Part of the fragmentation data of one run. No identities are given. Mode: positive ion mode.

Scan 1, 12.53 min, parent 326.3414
308.3140 100
239.3034 69
309.3402 52
251.0030 33
285.2519 29
242.0619 20
268.2532 19
265.2799 19
245.0095 17
255.0120 16
224.2598 15
256.3098 14
133.1445 13
121.1437 13

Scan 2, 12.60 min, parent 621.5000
184.0548 100
565.2205 89
509.2734 31
335.1151 14
271.1791 11
603.4545 9
279.1728 8
566.1716 6
604.4224 6
433.3210 6
613.1107 6
241.2118 6
561.1702 5
537.2252 5

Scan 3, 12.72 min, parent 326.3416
308.2275 100
239.2206 68
309.2584 56
267.0004 52
244.9951 46
280.3317 46
251.0222 25
225.2266 19
256.2994 19
240.9530 16
253.3058 12
234.2929 12
153.9051 12
264.0074 11

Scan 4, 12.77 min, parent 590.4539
573.4604 100
572.5789 68
184.0718 33
505.1024 26
532.3743 24
531.3727 16
508.9517 16
508.0664 12
571.5901 11
530.1165 10
513.2794 9
389.4450 8
427.5114 7
505.9432 6

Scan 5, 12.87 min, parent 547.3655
529.4507 100
528.5539 48
530.3924 22
489.2632 12
464.9871 10
487.3055 9
531.0160 7
462.9681 6
280.3163 4
413.2692 4
263.3217 3
305.1911 3
429.9130 3
461.9062 3

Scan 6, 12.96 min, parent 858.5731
773.2665 100
776.6420 85
840.6939 57
798.5574 38
822.8463 35
800.4943 35
841.6607 24
815.6918 23
799.4029 22
795.4312 21
777.5482 21
775.8355 16
626.6512 15
598.5258 15

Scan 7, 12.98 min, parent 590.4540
573.3687 100
572.3864 50
529.3594 44
505.0233 28
530.7481 26
532.3595 22
508.1427 17
503.3664 16
505.8684 15
509.0387 14
545.9979 9
533.2119 8
433.4015 8
455.1299 7

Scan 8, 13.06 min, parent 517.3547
499.3133 100
457.2522 39
459.1750 26
432.1837 21
432.9586 21
359.1060 14
500.2658 12
475.3901 12
473.1652 12
443.4902 12
481.3016 11
398.9781 11
431.2524 11
434.8686 8

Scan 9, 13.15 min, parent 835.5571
219.1743 100
308.1238 62
364.1865 44
336.1910 22
252.0618 10
163.1116 8
179.1067 5
184.0729 4
203.1436 3

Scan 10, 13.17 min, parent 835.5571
582.2266 100
364.1202 83
526.2706 80
688.2684 77
744.2346 42
219.1163 35
308.1004 27
525.6214 14
581.0637 12
800.5546 11
776.6457 10
687.0282 9
470.1558 8
742.7196 5

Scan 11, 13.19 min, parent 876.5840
603.4691 100
577.6195 86
791.0392 68
859.7582 40
741.2311 27
858.6393 27
733.2591 26
791.8247 24
616.2408 23
728.6337 21
818.4857 21
789.6307 19
817.4783 19
704.3262 18

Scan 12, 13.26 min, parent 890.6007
808.4722 100
805.4193 69
830.4282 67
806.3452 63
832.9039 40
809.3525 33
849.1631 25
729.6326 22
831.4893 18
872.5843 16
847.1146 15
620.4645 14
731.9852 13
816.4741 12

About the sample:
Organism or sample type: Homo sapiens
Mass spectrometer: LTQ Velos ETD
Run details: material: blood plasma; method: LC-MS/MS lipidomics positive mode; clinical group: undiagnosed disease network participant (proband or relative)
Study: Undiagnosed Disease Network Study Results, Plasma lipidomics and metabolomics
